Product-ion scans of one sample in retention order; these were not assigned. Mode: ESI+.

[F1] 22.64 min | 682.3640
m/z	Rel. Int.
393.087	0.04
525.181	0.15
581.244	1.00
637.307	0.52

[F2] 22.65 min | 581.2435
m/z	Rel. Int.
147.118	0.06
239.048	0.07
295.110	0.03
337.025	0.31
393.088	0.47
394.091	0.04
469.120	0.24
525.182	1.00
526.185	0.14
581.245	1.00

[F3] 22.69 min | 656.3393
m/z	Rel. Int.
101.032	0.06
150.082	0.06
274.202	0.07
292.202	0.42
293.205	0.29
376.260	0.78
377.263	1.00
527.362	0.07
590.168	0.06
600.870	0.08

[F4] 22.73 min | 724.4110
m/z	Rel. Int.
637.415	0.34
664.543	0.36
666.534	0.51
675.627	0.32
687.306	0.33
690.695	0.48
706.587	0.67
707.622	0.68
715.243	0.42
716.198	1.00

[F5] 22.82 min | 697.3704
m/z	Rel. Int.
260.128	0.05
302.009	0.05
356.901	0.05
394.799	0.07
433.372	0.06
525.180	0.24
581.243	1.00
637.307	0.31
659.289	0.06
666.924	0.05

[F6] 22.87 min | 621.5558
m/z	Rel. Int.
165.032	0.24
184.073	0.07
241.063	0.05
269.130	0.06
297.125	0.14
353.188	1.00
354.192	0.18
407.383	0.08
565.251	0.27
566.256	0.09

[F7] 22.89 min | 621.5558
m/z	Rel. Int.
322.368	1.00
353.291	0.70
354.250	0.15
509.409	0.27
561.584	0.20
565.333	0.92
566.377	0.29
575.602	0.21
603.668	0.34
604.627	0.17

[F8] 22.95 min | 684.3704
m/z	Rel. Int.
341.020	0.04
355.070	0.04
359.027	0.05
429.088	0.05
527.184	0.08
569.404	0.07
582.246	0.26
583.249	0.81
638.310	0.11
639.312	1.00

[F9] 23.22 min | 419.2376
m/z	Rel. Int.
116.964	0.32
181.124	0.02
193.057	0.21
219.094	0.07
221.081	0.49
297.153	1.00
323.242	0.03
345.233	0.03
363.153	0.07
401.287	0.12

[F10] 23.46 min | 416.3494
m/z	Rel. Int.
235.293	0.14
283.314	0.80
297.321	0.48
298.295	0.11
356.153	0.27
371.284	0.39
380.259	0.15
398.372	0.66
399.282	1.00
407.979	0.21

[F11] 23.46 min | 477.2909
m/z	Rel. Int.
102.128	1.00
128.953	0.11
140.855	0.05
337.080	0.07
418.514	0.07
449.076	0.06
459.378	0.08

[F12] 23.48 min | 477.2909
m/z	Rel. Int.
102.112	0.07
417.288	0.14
418.369	0.10
419.434	0.08
421.380	0.21
441.461	0.19
442.493	0.08
459.428	1.00
460.525	0.30
468.678	0.12

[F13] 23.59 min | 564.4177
m/z	Rel. Int.
424.448	0.03
462.540	0.01
480.468	1.00
481.462	0.20
508.450	0.41
509.538	0.08
545.846	0.01
546.577	0.04
547.426	0.06

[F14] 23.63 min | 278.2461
m/z	Rel. Int.
132.105	0.53
151.887	0.90
164.100	0.63
197.133	0.79
203.118	0.76
204.192	0.50
232.176	0.62
233.244	0.85
250.803	0.93
260.268	1.00

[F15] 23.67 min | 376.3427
m/z	Rel. Int.
83.032	0.14
85.086	0.09
95.113	0.06
111.074	0.06
113.014	0.41
130.984	1.00
293.339	0.06
331.269	0.08
358.393	0.15
359.361	0.08

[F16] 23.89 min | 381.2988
m/z	Rel. Int.
113.016	0.08
127.038	0.28
307.374	0.07
321.323	0.09
323.274	0.08
325.305	0.08
333.306	0.08
335.397	0.12
363.377	1.00
364.314	0.11

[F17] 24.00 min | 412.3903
m/z	Rel. Int.
287.233	0.21
313.165	0.23
335.325	0.20
354.246	0.11
355.103	0.20
357.341	0.18
367.142	0.26
368.401	0.21
395.395	1.00
396.452	0.42

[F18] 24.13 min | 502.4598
m/z	Rel. Int.
140.052	0.07
251.208	0.03
363.389	0.41
389.440	0.10
390.417	1.00
391.447	0.02
484.417	0.02
485.439	0.04

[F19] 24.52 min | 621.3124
m/z	Rel. Int.
415.240	0.04
532.150	0.06
563.468	0.03
565.346	1.00
566.345	0.30
578.774	0.02
586.675	0.03
603.567	0.05
604.527	0.03
612.792	0.04

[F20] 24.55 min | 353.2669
m/z	Rel. Int.
109.061	0.49
123.037	0.57
137.029	0.27
151.116	0.77
165.160	0.45
179.116	0.24
191.179	0.34
207.179	0.25
275.299	0.30
335.384	1.00

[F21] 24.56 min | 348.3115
m/z	Rel. Int.
151.096	1.00
212.240	0.52
249.112	0.64

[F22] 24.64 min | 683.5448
m/z	Rel. Int.
309.295	0.16
315.330	0.13
429.225	0.49
546.691	0.16
585.607	0.15
609.669	0.14
623.508	0.20
647.566	0.48
665.705	0.41
666.461	1.00

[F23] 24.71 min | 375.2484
m/z	Rel. Int.
118.123	0.03
137.019	0.23
258.280	0.03
301.212	1.00
375.249	0.19

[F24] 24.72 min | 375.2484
m/z	Rel. Int.
118.000	0.02
136.943	0.17
262.278	0.01
291.183	0.02
301.241	1.00
302.267	0.04
315.318	0.01
339.419	0.02
356.441	0.02
357.323	0.12

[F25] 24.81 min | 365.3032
m/z	Rel. Int.
97.005	0.15
123.067	0.20
165.134	0.10
243.177	0.13
253.188	0.10
289.279	0.09
305.262	0.10
309.231	0.09
347.328	1.00
348.348	0.21

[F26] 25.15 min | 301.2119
m/z	Rel. Int.
134.979	0.14
189.106	0.13
227.189	0.18
231.176	0.12
240.213	0.28
245.230	0.22
270.207	0.13
271.272	0.19
283.301	1.00
284.263	0.40

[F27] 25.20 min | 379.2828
m/z	Rel. Int.
263.188	0.09
319.280	0.49
321.288	0.08
323.127	0.14
333.356	0.11
334.313	0.82
337.313	0.08
343.317	0.13
361.295	1.00
362.245	0.14

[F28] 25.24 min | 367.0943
m/z	Rel. Int.
123.039	0.24
137.041	0.08
293.313	0.07
307.235	0.09
309.147	1.00
311.236	0.10
323.350	0.07
339.960	0.39
348.373	0.06
349.323	0.76

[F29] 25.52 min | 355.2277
m/z	Rel. Int.
95.086	0.04
109.102	0.03
266.999	0.03
285.010	0.07
295.195	1.00
296.198	0.04
313.205	0.49
326.341	0.05
327.344	0.04
355.229	0.25

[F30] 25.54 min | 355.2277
m/z	Rel. Int.
211.138	0.05
267.068	0.03
285.103	0.04
295.188	1.00
296.242	0.10
299.135	0.16
309.323	0.04
313.220	0.15
332.703	0.03
337.382	0.21

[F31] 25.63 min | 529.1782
m/z	Rel. Int.
155.112	0.06
340.093	0.13
444.308	0.15
466.520	0.05
469.349	0.06
471.381	0.07
487.377	0.09
510.326	0.06
511.491	0.37
512.243	1.00

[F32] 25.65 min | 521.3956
m/z	Rel. Int.
265.052	0.09
417.414	0.10
436.241	0.07
458.405	0.08
461.222	0.82
462.276	0.25
463.444	0.12
475.763	0.13
503.480	1.00
504.410	0.52

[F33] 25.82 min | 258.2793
m/z	Rel. Int.
90.001	0.33
169.210	0.20
189.130	0.10
198.178	0.13
200.147	0.10
216.276	0.14
223.216	0.25
231.131	0.13
240.210	0.59
241.220	1.00

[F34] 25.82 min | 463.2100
m/z	Rel. Int.
109.101	0.03
123.117	0.03
184.888	0.02
207.976	0.06
208.985	0.03
222.977	0.03
223.978	0.24
224.979	1.00
461.195	0.03
463.213	0.11

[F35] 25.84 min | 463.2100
m/z	Rel. Int.
207.081	0.09
375.327	0.06
376.342	0.18
403.392	0.23
405.372	0.19
418.431	0.08
421.393	0.06
427.402	0.07
445.380	1.00
446.235	0.33

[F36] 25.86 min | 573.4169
m/z	Rel. Int.
313.253	0.34
425.426	0.42
426.454	0.63
510.257	0.27
513.609	0.59
514.408	0.56
515.485	0.35
530.530	0.29
555.453	1.00
556.474	0.68

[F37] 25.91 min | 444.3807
m/z	Rel. Int.
301.322	0.20
324.376	0.29
325.381	1.00
381.324	0.17
384.166	0.36
399.420	0.37
426.451	0.82
427.324	0.57
428.353	0.26
429.313	0.20

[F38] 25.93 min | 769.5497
m/z	Rel. Int.
102.067	0.12
117.091	0.12
133.086	1.00
177.112	0.29
184.074	0.46
185.077	0.10
221.138	0.09
248.920	0.08
443.221	0.06
577.487	0.07

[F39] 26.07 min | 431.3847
m/z	Rel. Int.
149.077	0.06
163.087	0.11
173.074	0.32
191.105	0.08
198.121	0.06
208.103	0.05
209.111	0.16
226.147	0.09
228.173	0.23
244.101	1.00

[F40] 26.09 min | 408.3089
m/z	Rel. Int.
178.120	0.13
206.151	0.11
248.163	0.49
249.166	0.41
250.179	0.83
266.173	1.00
267.176	0.82
268.179	0.17
390.299	0.21
408.311	0.44

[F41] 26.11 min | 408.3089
m/z	Rel. Int.
220.123	0.16
221.127	0.81
222.195	0.19
249.148	0.30
250.135	1.00
266.133	0.78
362.306	0.65
363.325	0.30
390.353	0.08
406.275	0.10

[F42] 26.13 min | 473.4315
m/z	Rel. Int.
353.235	0.16
361.340	0.13
387.780	0.13
413.309	0.27
414.213	0.22
415.111	0.17
417.320	0.67
443.128	0.14
455.363	1.00
456.390	0.40

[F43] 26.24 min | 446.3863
m/z	Rel. Int.
361.200	0.15
386.370	0.17
388.341	0.19
405.173	0.16
411.292	0.23
428.430	0.66
429.283	0.55
430.123	1.00
431.231	0.15
446.388	0.13

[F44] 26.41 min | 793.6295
m/z	Rel. Int.
401.251	0.26
542.266	0.27
606.645	0.38
608.749	1.00
667.464	0.29
669.828	0.40
708.191	0.69
767.332	0.32
775.539	0.62
776.739	0.32

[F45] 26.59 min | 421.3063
m/z	Rel. Int.
193.093	0.13
305.240	0.05
347.426	0.07
361.370	0.15
363.405	0.07
365.216	0.09
376.322	1.00
385.409	0.08
403.443	0.87
404.382	0.10

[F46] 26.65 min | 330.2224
m/z	Rel. Int.
98.984	0.27
128.954	0.53
130.086	0.22
148.097	0.33
232.796	0.18
234.946	0.17
245.251	0.19
270.243	1.00

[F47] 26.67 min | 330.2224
m/z	Rel. Int.
130.077	0.13
148.156	0.08
245.207	0.18
251.039	0.09
253.101	0.21
267.312	0.14
270.267	1.00
272.284	0.09
288.192	0.10
314.361	0.10

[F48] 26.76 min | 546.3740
m/z	Rel. Int.
383.374	0.17
461.278	0.09
483.548	0.09
487.295	1.00
501.758	0.11
510.475	0.10
511.424	0.12
528.465	0.41
529.417	0.95
530.419	0.08

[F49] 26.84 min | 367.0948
m/z	Rel. Int.
109.146	0.11
122.958	0.16
151.135	0.13
235.199	0.10
299.362	0.11
307.301	0.15
309.018	1.00
339.973	0.35
348.376	0.15
349.391	1.00

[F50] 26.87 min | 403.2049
m/z	Rel. Int.
283.286	0.53
284.243	0.15
319.373	0.08
329.176	0.51
343.262	0.14
344.989	0.09
347.207	1.00
359.294	0.08
367.336	0.10
385.235	0.76

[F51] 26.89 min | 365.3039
m/z	Rel. Int.
109.124	0.15
123.086	0.10
151.005	0.12
163.133	0.10
175.124	0.08
247.943	0.07
253.091	0.13
309.332	0.09
329.353	0.23
347.347	1.00

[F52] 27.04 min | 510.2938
m/z	Rel. Int.
104.107	0.24
167.980	0.52
184.073	0.10
240.099	0.03
291.195	0.20
384.228	0.16
426.313	0.44
449.241	1.00
467.251	0.11
510.293	0.68

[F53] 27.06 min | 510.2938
m/z	Rel. Int.
167.833	0.09
384.245	0.13
409.349	0.02
426.357	0.18
447.274	0.03
449.293	1.00
450.201	0.09
452.423	0.02
492.382	0.15
493.486	0.19

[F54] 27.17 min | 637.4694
m/z	Rel. Int.
341.346	0.02
355.844	0.03
377.875	0.03
393.121	0.03
494.527	0.02
503.024	0.11
581.392	0.05
607.111	0.02
620.673	0.02
629.152	1.00

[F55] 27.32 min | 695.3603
m/z	Rel. Int.
593.470	0.43
594.519	0.82
610.717	0.56
631.492	0.35
635.618	0.79
637.503	0.75
659.082	0.35
672.196	0.40
677.486	1.00
678.616	0.73

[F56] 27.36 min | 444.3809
m/z	Rel. Int.
188.150	0.24
223.221	0.30
341.044	0.14
359.204	0.25
363.351	0.16
384.292	0.20
388.377	0.66
399.667	0.16
427.462	1.00
429.222	0.95

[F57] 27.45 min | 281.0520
m/z	Rel. Int.
123.085	0.12
137.172	0.19
179.160	0.13
207.074	0.18
225.107	0.18
235.268	0.31
245.302	0.31
253.279	0.13
263.290	1.00
264.329	0.15

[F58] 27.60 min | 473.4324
m/z	Rel. Int.
128.954	1.00
146.981	0.32
263.171	0.32
301.919	0.35
310.958	0.32
319.012	0.32
320.327	0.39
338.180	0.38
413.463	0.32
417.222	0.63

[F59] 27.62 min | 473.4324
m/z	Rel. Int.
347.302	0.24
357.188	0.16
389.215	0.18
410.386	0.17
413.202	0.14
415.290	0.19
417.290	0.52
427.388	0.14
455.356	1.00
456.322	0.51

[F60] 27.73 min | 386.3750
m/z	Rel. Int.
232.121	0.15
255.312	0.16
297.320	0.27
300.363	0.23
326.352	0.18
328.367	0.18
341.260	0.59
345.190	0.16
368.411	1.00
369.313	0.62

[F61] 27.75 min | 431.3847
m/z	Rel. Int.
173.123	0.21
174.050	0.25
227.129	0.18
228.110	0.61
229.096	0.59
244.153	0.76
245.149	1.00
312.299	0.13
350.417	0.15
415.278	0.29

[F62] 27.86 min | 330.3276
m/z	Rel. Int.
92.991	0.09
117.908	0.09
137.100	0.07
184.098	0.09
312.322	0.16
313.301	1.00

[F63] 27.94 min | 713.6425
m/z	Rel. Int.
184.166	0.22
328.400	0.87
510.482	0.40
569.274	0.20
628.345	0.37
653.374	0.27
654.390	0.25
655.610	0.45
695.580	1.00
696.471	0.22

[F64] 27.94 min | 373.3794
m/z	Rel. Int.
106.087	0.66
135.080	0.69
142.131	0.55
176.936	0.58
284.266	1.00
312.316	0.65
315.178	0.58
333.272	0.60
333.313	0.57
363.655	0.53

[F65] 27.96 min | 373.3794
m/z	Rel. Int.
163.153	0.13
247.176	0.13
255.296	0.18
283.098	0.14
288.053	0.22
317.348	0.18
329.324	0.15
355.373	1.00
356.432	0.31
357.309	0.28

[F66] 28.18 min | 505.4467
m/z	Rel. Int.
239.280	0.05
240.272	0.04
281.177	0.29
351.364	0.04
393.364	1.00
394.483	0.04
433.420	0.03
447.354	0.04
487.513	0.13
488.414	0.17

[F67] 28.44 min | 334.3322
m/z	Rel. Int.
111.116	0.06
137.112	0.05
184.110	0.06
198.208	0.10
208.254	0.05
238.270	0.16
250.298	0.07
275.136	0.04
316.325	0.21
317.370	1.00

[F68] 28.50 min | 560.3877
m/z	Rel. Int.
419.372	0.27
473.423	0.22
475.230	0.25
497.309	0.24
501.526	0.28
502.429	0.30
515.354	0.78
541.732	0.20
542.573	1.00
543.489	0.61

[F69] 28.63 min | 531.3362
m/z	Rel. Int.
446.384	0.24
449.179	0.21
471.283	0.34
472.446	0.42
473.443	0.17
475.381	0.40
489.477	0.17
513.479	1.00
514.413	0.18
522.667	0.55

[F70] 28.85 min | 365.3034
m/z	Rel. Int.
97.015	0.12
110.984	0.14
165.112	0.13
247.250	0.11
277.287	0.24
291.248	0.14
307.214	0.26
323.286	0.15
329.330	0.13
347.283	1.00

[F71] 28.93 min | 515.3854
m/z	Rel. Int.
413.197	0.19
430.367	0.14
441.438	0.21
455.218	0.54
457.359	0.31
459.411	0.54
472.365	0.18
497.325	1.00
498.345	0.45
506.412	0.17

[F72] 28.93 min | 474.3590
m/z	Rel. Int.
109.101	0.05
139.076	0.04
149.132	0.03
151.148	0.05
167.144	0.03
195.138	1.00
196.142	0.66
332.193	0.03
363.165	0.04
419.226	0.09

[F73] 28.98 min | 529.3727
m/z	Rel. Int.
338.996	0.14
341.290	0.12
469.268	0.26
471.362	0.12
493.408	0.10
494.366	0.11
511.337	0.69
512.442	0.47
520.656	1.00
521.445	0.25

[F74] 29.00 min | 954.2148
m/z	Rel. Int.
339.981	0.18
552.159	0.03
579.330	0.04
580.225	1.00
598.215	0.50
746.418	0.03
834.624	0.03
869.100	0.03
936.395	0.07
937.197	0.08

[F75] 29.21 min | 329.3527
m/z	Rel. Int.
209.266	0.12
217.231	0.15
241.278	0.13
250.966	0.41
253.128	0.60
269.230	0.10
273.208	0.50
301.375	1.00
311.366	0.98
312.369	0.20

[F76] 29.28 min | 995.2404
m/z	Rel. Int.
337.406	0.06
341.309	0.06
548.349	0.06
606.469	0.06
807.792	0.06
888.563	0.06
934.864	0.13
951.513	0.07
977.862	1.00
978.899	0.32

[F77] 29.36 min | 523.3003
m/z	Rel. Int.
116.994	0.14
193.039	0.12
221.058	0.12
247.186	0.02
297.109	0.03
309.135	0.09
325.181	0.43
401.224	1.00
445.276	0.02
505.475	0.03

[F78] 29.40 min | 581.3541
m/z	Rel. Int.
181.083	0.24
364.731	0.27
521.401	0.77
525.159	0.54
536.509	0.36
537.550	0.21
538.365	0.26
562.833	0.41
563.616	1.00
564.621	0.40

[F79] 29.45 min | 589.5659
m/z	Rel. Int.
306.358	0.67
501.531	0.21
502.523	0.39
505.134	0.39
529.539	0.24
530.436	0.30
531.496	0.33
553.544	0.22
571.361	1.00
573.561	0.41

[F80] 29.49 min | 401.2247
m/z	Rel. Int.
117.057	0.02
193.047	0.06
201.058	0.01
311.322	1.00
312.331	0.24
345.165	0.72
346.245	0.06
355.352	0.03
365.258	0.01
383.362	0.16

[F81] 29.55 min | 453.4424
m/z	Rel. Int.
140.945	0.06
239.195	0.06
327.167	0.13
393.421	0.14
396.379	0.07
397.432	0.10
408.355	0.10
435.464	1.00
436.469	0.57
445.349	0.07

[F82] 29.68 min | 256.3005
m/z	Rel. Int.
123.020	0.19
138.171	0.24
171.166	0.17
177.183	0.14
196.151	0.71
197.215	0.28
201.079	0.22
220.254	0.25
238.168	0.51
239.161	1.00

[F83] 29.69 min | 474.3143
m/z	Rel. Int.
109.101	0.02
128.955	0.03
149.133	0.03
151.148	0.02
195.138	0.59
306.127	0.11
325.311	0.09
362.188	1.00
418.253	0.34
474.312	0.02

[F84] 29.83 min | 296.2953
m/z	Rel. Int.
97.069	0.31
111.115	0.36
170.067	0.53
184.183	0.28
198.241	0.95
212.220	0.80
226.220	1.00
254.266	0.49
278.204	0.85
279.301	0.76

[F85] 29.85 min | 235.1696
m/z	Rel. Int.
118.059	1.00
135.157	0.07
161.197	0.09
165.083	0.08
179.088	0.31
180.020	0.04
193.045	0.16
199.255	0.04
217.052	0.35
218.044	0.07

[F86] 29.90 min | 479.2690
m/z	Rel. Int.
137.031	0.09
191.113	0.11
335.285	0.12
353.275	0.10
419.426	0.41
420.980	0.22
443.396	0.25
451.281	0.11
461.500	1.00
462.543	0.35

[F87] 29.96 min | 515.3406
m/z	Rel. Int.
329.199	0.19
377.442	0.13
389.327	0.16
416.361	0.16
430.521	0.16
431.214	0.20
457.390	0.22
459.293	0.92
497.147	0.81
498.055	1.00

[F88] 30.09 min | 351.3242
m/z	Rel. Int.
161.122	0.07
183.102	0.07
221.177	0.07
239.239	0.06
275.152	0.11
277.324	0.09
293.246	0.14
315.353	0.12
333.336	1.00
334.360	0.06

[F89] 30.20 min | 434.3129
m/z	Rel. Int.
322.905	0.24
356.015	0.16
371.338	0.15
374.335	0.19
376.386	0.55
398.333	0.14
416.354	1.00
417.382	0.84
418.323	0.13
425.988	0.15

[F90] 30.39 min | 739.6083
m/z	Rel. Int.
382.205	0.41
399.345	1.00
565.523	0.26
647.709	0.46
654.322	0.39
665.780	0.95
679.691	0.51
680.841	0.43
681.742	0.31
721.684	0.80

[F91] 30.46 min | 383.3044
m/z	Rel. Int.
91.947	0.03
109.102	0.06
118.099	0.03
253.076	0.04
312.815	0.03
325.200	0.03
327.078	0.08
354.374	0.18
355.377	0.30
383.301	1.00

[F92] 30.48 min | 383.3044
m/z	Rel. Int.
163.153	0.08
193.172	0.08
271.203	0.09
323.200	0.39
341.344	0.08
347.370	0.07
354.401	0.07
355.439	0.17
365.348	1.00
366.318	0.12

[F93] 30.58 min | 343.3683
m/z	Rel. Int.
95.110	0.24
98.035	0.18
123.103	0.16
269.326	0.94
286.325	0.30
287.253	1.00
293.185	0.35
298.339	0.22
311.272	0.86
325.341	0.45

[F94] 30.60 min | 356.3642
m/z	Rel. Int.
151.001	0.10
282.315	0.24
286.009	0.15
295.298	0.20
338.345	1.00

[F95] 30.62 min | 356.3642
m/z	Rel. Int.
239.254	0.08
257.303	0.08
274.282	0.05
281.134	0.05
287.222	0.05
300.375	0.21
310.370	0.22
311.357	0.07
338.410	1.00
339.395	0.23

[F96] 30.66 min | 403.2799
m/z	Rel. Int.
104.992	0.02
137.019	0.23
283.264	0.01
329.243	1.00
403.280	0.13

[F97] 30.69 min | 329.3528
m/z	Rel. Int.
98.984	1.00
128.952	0.08
174.992	0.23
183.061	0.08
197.080	0.08
209.097	0.11
226.887	0.23
255.121	0.10
268.266	0.15
295.714	0.08

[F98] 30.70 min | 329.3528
m/z	Rel. Int.
174.996	0.12
209.170	0.12
219.214	0.14
251.018	0.33
251.881	0.12
253.011	1.00
269.236	0.14
273.257	0.10
311.326	0.33
312.240	0.20

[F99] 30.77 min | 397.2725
m/z	Rel. Int.
165.086	0.16
271.180	0.13
309.245	0.18
323.266	1.00
337.200	0.19
341.309	0.40
355.330	0.13
361.369	0.14
379.330	0.83
380.271	0.19

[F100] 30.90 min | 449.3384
m/z	Rel. Int.
111.106	0.06
389.419	0.15
391.308	0.10
393.307	0.20
403.474	0.11
405.283	0.06
413.464	0.09
421.425	0.06
431.468	1.00
432.436	0.12

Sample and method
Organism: Homo sapiens
Instrument: LTQ Orbitrap Velos
Sample: material: primary lung fibroblasts; time: 24 h; treatment: icMERS-CoV infection; method: lipidomics LC-MS/MS, positive mode, HSS T3, LTQ Orbitrap Velos
Study: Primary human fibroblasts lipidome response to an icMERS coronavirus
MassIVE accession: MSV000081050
